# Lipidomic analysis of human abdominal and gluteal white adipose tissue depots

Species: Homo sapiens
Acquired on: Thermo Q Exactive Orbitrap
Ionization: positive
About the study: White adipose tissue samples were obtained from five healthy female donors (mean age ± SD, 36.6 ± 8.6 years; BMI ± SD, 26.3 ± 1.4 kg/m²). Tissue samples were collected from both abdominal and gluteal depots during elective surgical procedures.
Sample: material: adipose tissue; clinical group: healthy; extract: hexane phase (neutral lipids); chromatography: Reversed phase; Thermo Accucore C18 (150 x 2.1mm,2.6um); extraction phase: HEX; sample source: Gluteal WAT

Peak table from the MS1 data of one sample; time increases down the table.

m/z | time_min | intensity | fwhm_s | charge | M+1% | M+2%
906.794 | 20.21 | 7.3e5 | 10 | - | - | -
272.259 | 20.21 | 5.2e5 | 26 | - | - | -
395.364 | 20.25 | 1.0e6 | 50 | - | - | -
537.488 | 20.25 | 8.1e5 | 10 | - | - | -
787.680 | 20.25 | 7.3e5 | 21 | - | - | -
378.249 | 20.25 | 5.4e5 | 21 | - | - | -
368.425 | 20.25 | 5.0e5 | 26 | - | - | -
464.359 | 20.25 | 4.9e5 | 24 | - | - | -
482.406 | 20.25 | 4.4e5 | 29 | - | - | -
785.734 | 20.29 | 1.2e6 | 26 | - | - | -
854.766 | 20.34 | 9.3e5 | 13 | - | - | -
870.705 | 20.51 | 9.6e5 | 10 | - | - | -
873.945 | 20.69 | 1.3e6 | 16 | - | - | -
875.500 | 20.69 | 6.8e5 | 18 | - | - | -
805.725 | 20.73 | 9.9e5 | 16 | - | - | -
848.903 | 20.81 | 1.5e6 | 13 | - | - | -
849.884 | 20.81 | 1.4e6 | 13 | - | - | -
853.788 | 20.81 | 1.3e6 | 13 | - | - | -
830.760 | 20.81 | 1.2e6 | 23 | - | - | -
263.238 | 20.81 | 6.5e5 | 29 | - | - | -
804.747 | 20.86 | 6.7e5 | 23 | - | - | -
869.702 | 20.90 | 1.3e6 | 39 | 1 | 58 | -
957.787 | 20.90 | 1.2e6 | 23 | - | - | -
833.745 | 20.90 | 5.6e5 | 18 | - | - | -
313.274 | 20.90 | 4.4e5 | 26 | - | - | -
464.359 | 20.90 | 4.0e5 | 18 | - | - | -
921.727 | 20.95 | 8.6e5 | 21 | - | - | -
884.806 | 20.99 | 1.3e6 | 18 | 1 | 53 | -
516.427 | 20.99 | 6.7e5 | 44 | - | - | -
640.464 | 20.99 | 4.9e5 | 26 | - | - | -
482.406 | 21.03 | 6.4e5 | 18 | - | - | -
684.491 | 21.03 | 4.8e5 | 13 | - | - | -
474.307 | 21.03 | 3.2e5 | 13 | - | - | -
845.759 | 21.08 | 1.4e6 | 10 | - | - | -
552.412 | 21.08 | 7.6e5 | 34 | - | - | -
535.509 | 21.08 | 3.6e5 | 16 | - | - | -
251.186 | 21.12 | 5.9e5 | 42 | - | - | -
934.823 | 21.16 | 1.2e6 | 13 | 1 | 87 | -
591.535 | 21.16 | 9.5e5 | 16 | - | - | -
818.761 | 21.16 | 7.9e5 | 10 | - | - | -
452.323 | 21.16 | 7.8e5 | 29 | - | - | -
947.737 | 21.16 | 6.2e5 | 21 | - | - | -
596.437 | 21.16 | 4.8e5 | 24 | - | - | -
526.432 | 21.16 | 4.6e5 | 18 | - | - | -
438.380 | 21.16 | 4.1e5 | 24 | - | - | -
391.285 | 21.21 | 1.4e6 | 29 | 1 | 31 | -
312.363 | 21.21 | 5.1e5 | 31 | - | - | -
663.454 | 21.25 | 5.8e5 | 21 | - | - | -
508.385 | 21.25 | 5.5e5 | 37 | - | - | -
948.862 | 21.60 | 5.0e5 | 13 | - | - | -
876.511 | 21.64 | 6.0e5 | 19 | - | - | -
601.520 | 21.78 | 1.5e6 | 18 | - | - | -
549.489 | 21.82 | 1.1e6 | 29 | 1 | 50 | -
851.609 | 21.82 | 9.4e5 | 13 | - | - | -
834.760 | 21.86 | 1.2e6 | 18 | 1 | 61 | -
871.717 | 21.91 | 1.4e6 | 31 | 1 | 79 | -
936.838 | 21.91 | 6.3e5 | 16 | - | - | -
898.733 | 21.95 | 1.4e6 | 37 | - | - | -
305.304 | 21.95 | 3.8e5 | 39 | - | - | -
949.745 | 21.99 | 1.4e6 | 18 | 1 | 70 | -
933.788 | 21.99 | 1.2e6 | 26 | 1 | 64 | -
872.808 | 21.99 | 1.1e6 | 29 | - | - | -
825.710 | 22.04 | 1.1e6 | 13 | - | - | -
523.473 | 22.04 | 1.0e6 | 21 | - | - | -
845.702 | 22.04 | 9.1e5 | 18 | 1 | 76 | -
524.476 | 22.04 | 7.9e5 | 10 | - | - | -
313.274 | 22.04 | 7.6e5 | 31 | - | - | -
570.458 | 22.04 | 4.3e5 | 34 | - | - | -
420.333 | 22.04 | 3.9e5 | 31 | - | - | -
284.331 | 22.04 | 2.9e5 | 39 | - | - | -
825.840 | 22.08 | 1.2e6 | 13 | - | - | -
820.777 | 22.08 | 7.7e5 | 21 | - | - | -
780.745 | 22.08 | 7.1e5 | 13 | 1 | 58 | -
563.504 | 22.08 | 6.8e5 | 29 | - | - | -
808.740 | 22.08 | 3.0e5 | 31 | - | - | -
959.805 | 22.12 | 7.8e5 | 13 | - | - | -
535.510 | 22.12 | 7.7e5 | 24 | - | - | -
898.822 | 22.12 | 7.6e5 | 10 | - | - | -
941.836 | 22.12 | 7.2e5 | 24 | - | - | -
924.735 | 22.12 | 6.9e5 | 21 | - | - | -
617.552 | 22.12 | 6.7e5 | 18 | - | - | -
589.520 | 22.12 | 6.6e5 | 13 | - | - | -
819.726 | 22.12 | 5.7e5 | 39 | - | - | -
552.412 | 22.12 | 4.9e5 | 60 | - | - | -
817.766 | 22.12 | 4.1e5 | 18 | 1 | 77 | -
563.540 | 22.17 | 1.3e6 | 18 | 1 | 45 | -
821.744 | 22.17 | 1.1e6 | 380 | - | - | -
339.290 | 22.17 | 7.9e5 | 116 | - | - | -
796.740 | 22.17 | 5.5e5 | 24 | - | - | -
368.426 | 22.17 | 4.6e5 | 97 | - | - | -
300.290 | 22.17 | 3.9e5 | 24 | - | - | -
613.560 | 22.17 | 3.7e5 | 42 | - | - | -
452.395 | 22.17 | 3.6e5 | 16 | - | - | -
468.390 | 22.17 | 3.5e5 | 29 | - | - | -
362.226 | 22.17 | 3.4e5 | 34 | - | - | -
968.866 | 22.21 | 9.8e5 | 16 | 1 | 73 | -
794.725 | 22.21 | 7.3e5 | 399 | 1 | 60 | -
818.726 | 22.21 | 5.8e5 | 29 | - | - | -
313.144 | 22.21 | 4.7e5 | 39 | - | - | -
544.458 | 22.21 | 4.0e5 | 29 | - | - | -
639.577 | 22.21 | 3.7e5 | 18 | - | - | -
537.489 | 22.21 | 3.5e5 | 18 | - | - | -
925.804 | 22.21 | 3.0e5 | 10 | - | - | -
952.833 | 22.26 | 1.3e6 | 16 | - | - | -
813.732 | 22.26 | 1.1e6 | 16 | - | - | -
937.746 | 22.26 | 9.7e5 | 24 | - | - | -
791.752 | 22.26 | 7.1e5 | 10 | - | - | -
327.078 | 22.26 | 4.9e5 | 29 | - | - | -
369.126 | 22.26 | 2.6e5 | 16 | - | - | -
885.729 | 22.30 | 1.0e6 | 18 | 1 | 71 | -
874.823 | 22.30 | 9.8e5 | 10 | 1 | 56 | -
394.354 | 22.30 | 3.9e5 | 628 | - | - | -
423.200 | 22.30 | 3.2e5 | 29 | - | - | -
865.719 | 22.34 | 1.3e6 | 26 | - | - | -
931.003 | 22.34 | 1.3e6 | 10 | - | - | -
865.876 | 22.34 | 8.7e5 | 13 | - | - | -
929.937 | 22.34 | 7.1e5 | 13 | - | - | -
993.766 | 22.34 | 6.2e5 | 10 | - | - | -
821.781 | 22.34 | 6.1e5 | 29 | - | - | -
429.374 | 22.34 | 5.5e5 | 37 | - | - | -
924.799 | 22.34 | 5.2e5 | 26 | - | - | -
447.279 | 22.34 | 3.7e5 | 45 | - | - | -
286.238 | 22.34 | 2.4e5 | 26 | - | - | -
970.883 | 22.39 | 1.1e6 | 21 | 1 | 79 | -
279.159 | 22.39 | 5.1e5 | 21 | - | - | -
684.490 | 22.39 | 4.4e5 | 24 | - | - | -
269.211 | 22.39 | 3.5e5 | 37 | - | - | -
332.332 | 22.39 | 2.9e5 | 18 | - | - | -
611.544 | 22.39 | 2.8e5 | 16 | - | - | -
610.185 | 22.39 | 2.7e5 | 16 | - | - | -
1002.902 | 22.43 | 7.1e5 | 16 | - | - | -
823.798 | 22.43 | 5.3e5 | 16 | - | - | -
537.525 | 22.43 | 4.5e5 | 18 | - | - | -
419.316 | 22.43 | 3.6e5 | 21 | - | - | -
329.006 | 22.43 | 3.0e5 | 26 | - | - | -
600.468 | 22.43 | 2.7e5 | 24 | - | - | -
355.285 | 22.52 | 2.7e5 | 29 | - | - | -
844.739 | 22.56 | 7.7e5 | 21 | - | - | -
913.802 | 22.56 | 6.9e5 | 13 | - | - | -
680.484 | 22.56 | 3.4e5 | 13 | - | - | -
976.886 | 22.69 | 1.1e6 | 18 | - | - | -
909.854 | 22.78 | 1.2e6 | 19 | - | - | -
822.792 | 22.78 | 1.2e6 | 16 | - | - | -
350.327 | 22.78 | 2.5e5 | 29 | - | - | -
605.472 | 22.83 | 5.6e5 | 34 | - | - | -
836.766 | 22.83 | 5.5e5 | 16 | - | - | -
684.491 | 22.83 | 4.3e5 | 47 | - | - | -
879.657 | 22.87 | 9.6e5 | 16 | - | - | -
284.332 | 22.87 | 3.0e5 | 179 | - | - | -
597.441 | 22.87 | 2.7e5 | 42 | - | - | -
483.410 | 22.87 | 2.1e5 | 29 | - | - | -
1127.997 | 22.91 | 7.4e5 | 29 | - | - | -
950.873 | 22.91 | 6.3e5 | 19 | - | - | -
970.882 | 22.96 | 1.5e6 | 42 | - | - | -
971.885 | 22.96 | 1.5e6 | 42 | - | - | -
589.556 | 22.96 | 7.6e5 | 29 | - | - | -
942.848 | 22.96 | 6.6e5 | 32 | - | - | -
1019.745 | 22.96 | 5.5e5 | 24 | - | - | -
839.749 | 22.96 | 4.3e5 | 18 | - | - | -
341.305 | 22.96 | 3.2e5 | 40 | - | - | -
395.364 | 23.00 | 1.0e6 | 649 | - | - | -
968.745 | 23.00 | 5.3e5 | 13 | 1 | 70 | -
941.728 | 23.00 | 4.7e5 | 18 | - | - | -
796.774 | 23.00 | 4.3e5 | 11 | - | - | -
955.853 | 23.00 | 3.2e5 | 16 | - | - | -
846.800 | 23.05 | 9.4e5 | 21 | - | - | -
612.558 | 23.05 | 8.5e5 | 600 | - | - | -
1153.013 | 23.05 | 8.1e5 | 32 | - | - | -
1126.993 | 23.05 | 7.3e5 | 37 | - | - | -
921.789 | 23.05 | 6.0e5 | 13 | - | - | -
1179.026 | 23.05 | 4.0e5 | 16 | 1 | 99 | -
281.248 | 23.05 | 3.2e5 | 34 | - | - | -
852.871 | 23.09 | 1.4e6 | 16 | 1 | 67 | -
845.801 | 23.09 | 1.1e6 | 16 | - | - | -
1008.895 | 23.09 | 5.6e5 | 29 | 1 | 74 | -
942.736 | 23.09 | 5.1e5 | 24 | 1 | 57 | -
362.226 | 23.09 | 4.2e5 | 90 | - | - | -
943.852 | 23.09 | 4.2e5 | 21 | - | - | -
408.369 | 23.09 | 2.8e5 | 581 | - | - | -
268.212 | 23.09 | 2.1e5 | 21 | - | - | -
488.396 | 23.13 | 5.4e5 | 655 | 1 | 47 | -
619.567 | 23.13 | 5.0e5 | 21 | - | - | -
853.916 | 23.13 | 4.8e5 | 13 | - | - | -
915.717 | 23.13 | 4.4e5 | 16 | - | - | -
575.504 | 23.13 | 4.2e5 | 47 | - | - | -
640.464 | 23.13 | 3.5e5 | 223 | - | - | -
891.785 | 23.13 | 3.5e5 | 24 | - | - | -
601.521 | 23.13 | 2.3e5 | 103 | - | - | -
617.552 | 23.13 | 2.1e5 | 11 | - | - | -
826.777 | 23.13 | 2.0e5 | 32 | - | - | -
853.738 | 23.18 | 1.2e6 | 16 | - | - | -
939.779 | 23.18 | 1.1e6 | 18 | 1 | 63 | -
918.944 | 23.18 | 8.9e5 | 16 | - | - | -
918.773 | 23.18 | 8.4e5 | 8 | - | - | -
1154.016 | 23.18 | 6.5e5 | 29 | - | - | -
991.791 | 23.18 | 5.9e5 | 16 | 1 | 66 | -
993.734 | 23.18 | 4.3e5 | 13 | - | - | -
646.381 | 23.18 | 4.0e5 | 584 | - | - | -
865.768 | 23.18 | 3.1e5 | 26 | - | - | -
1101.982 | 23.18 | 2.8e5 | 26 | - | - | -
